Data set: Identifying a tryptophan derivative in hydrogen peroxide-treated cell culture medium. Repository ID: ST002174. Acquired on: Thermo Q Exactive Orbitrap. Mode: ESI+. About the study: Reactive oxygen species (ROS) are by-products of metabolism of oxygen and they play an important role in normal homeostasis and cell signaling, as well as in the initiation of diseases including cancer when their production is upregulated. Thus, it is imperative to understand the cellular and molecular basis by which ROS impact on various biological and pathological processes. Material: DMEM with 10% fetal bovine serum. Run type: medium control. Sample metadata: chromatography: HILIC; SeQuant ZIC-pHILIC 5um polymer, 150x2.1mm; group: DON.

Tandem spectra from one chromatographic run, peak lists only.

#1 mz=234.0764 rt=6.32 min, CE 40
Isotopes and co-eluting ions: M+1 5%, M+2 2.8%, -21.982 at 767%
234.0770; 999 / 218.7550; 959 / 144.9929; 630 / 161.8325; 246

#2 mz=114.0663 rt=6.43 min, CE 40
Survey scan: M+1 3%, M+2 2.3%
114.0664; 999 / 86.0722; 206 / 96.9310; 204 / 55.9983; 153

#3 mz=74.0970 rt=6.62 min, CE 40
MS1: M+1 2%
74.0970; 999 / 50.6150; 27 / 56.7026; 26 / 71.7332; 26 / 55.0771; 24

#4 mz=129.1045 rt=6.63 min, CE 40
129.1046; 999 / 111.0812; 377 / 100.0934; 85 / 98.0781; 67 / 101.0699; 54 / 57.0526; 36

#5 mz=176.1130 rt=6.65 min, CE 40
129.1047; 999 / 111.0812; 195 / 176.1139; 74 / 100.0940; 41 / 114.0736; 21 / 140.0791; 21

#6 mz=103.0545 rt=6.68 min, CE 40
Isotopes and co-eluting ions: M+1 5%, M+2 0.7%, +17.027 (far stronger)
103.0546; 999 / 95.0498; 508 / 53.0394; 132 / 69.8112; 98 / 62.6578; 81 / 59.5734; 74

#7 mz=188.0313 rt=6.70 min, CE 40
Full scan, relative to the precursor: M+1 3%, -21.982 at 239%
157.0773; 999 / 51.9987; 758 / 148.3090; 696 / 59.4880; 689 / 82.5065; 688 / 117.1381; 688 / 116.7739; 636 / 184.3083; 608 / 176.4482; 603

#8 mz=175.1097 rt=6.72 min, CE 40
128.1012; 999 / 100.5278; 284 / 62.6573; 239 / 66.0959; 228 / 106.7313; 198 / 88.9681; 193 / 76.4573; 190 / 100.5352; 183 / 66.3361; 176

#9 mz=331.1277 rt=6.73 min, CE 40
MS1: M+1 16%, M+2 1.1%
216.8325; 999 / 120.0807; 559 / 166.0855; 509 / 303.5069; 246 / 207.5025; 140 / 57.7046; 125

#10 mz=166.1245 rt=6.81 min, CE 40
120.0807; 999 / 103.0548; 182 / 56.5488; 93 / 72.6937; 90 / 88.3568; 88 / 72.4199; 86 / 154.5680; 83 / 152.2929; 82 / 69.1525; 81 / 82.2404; 79

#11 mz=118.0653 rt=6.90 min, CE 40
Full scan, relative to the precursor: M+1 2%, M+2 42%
108.1253; 999 / 112.8812; 955 / 96.7301; 953 / 61.7686; 835

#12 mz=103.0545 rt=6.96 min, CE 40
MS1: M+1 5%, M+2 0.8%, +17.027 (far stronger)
79.6889; 999 / 74.1259; 987 / 52.8739; 979 / 58.0961; 913
